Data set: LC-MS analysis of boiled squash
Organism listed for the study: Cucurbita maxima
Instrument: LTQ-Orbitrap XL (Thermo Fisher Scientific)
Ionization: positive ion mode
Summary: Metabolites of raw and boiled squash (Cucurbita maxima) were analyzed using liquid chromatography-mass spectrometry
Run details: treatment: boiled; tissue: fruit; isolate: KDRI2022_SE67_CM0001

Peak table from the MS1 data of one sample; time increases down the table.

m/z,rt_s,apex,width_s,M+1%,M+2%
145.035,12,4.6e5,10,-,-
145.035,23,4.2e5,45,-,-
235.185,38,1.5e5,87,-,-
235.175,38,1.4e5,12,-,-
235.170,40,6.4e4,61,-,-
235.186,57,1.4e5,151,-,-
173.030,66,4.3e5,83,-,-
235.175,66,1.5e5,37,-,-
144.982,68,5.2e5,16,-,-
144.982,82,5.6e5,19,-,-
235.175,84,1.1e5,16,-,-
144.982,98,4.6e5,14,-,-
195.088,103,5.5e5,53,-,-
235.174,117,1.3e5,21,-,-
144.982,119,4.3e5,81,-,-
235.187,119,1.0e5,34,-,-
235.175,153,1.1e5,58,-,-
132.004,163,3.8e5,18,-,-
102.091,170,3.1e5,27,-,-
235.187,177,8.7e4,25,-,-
102.128,179,2.9e5,53,-,-
102.091,184,2.7e5,11,-,-
235.175,198,1.4e5,12,-,-
179.064,205,8.7e4,124,-,-
202.126,241,5.7e5,55,-,-
102.128,241,3.7e5,19,4,-
102.091,241,3.0e5,51,-,-
203.223,244,5.4e5,27,9,-
132.150,244,1.9e5,29,5,-
102.115,244,1.4e5,22,-,-
235.175,244,1.3e5,61,-,-
196.154,244,1.2e5,174,-,-
436.342,246,2.5e5,258,28,-
102.091,250,3.1e5,33,4,-
146.165,253,1.3e5,5,-,-
148.953,253,1.2e5,34,-,-
102.128,255,2.7e5,24,-,-
204.027,256,1.2e5,96,-,-
208.191,258,1.2e5,134,-,-
129.139,258,1.1e5,7,-,-
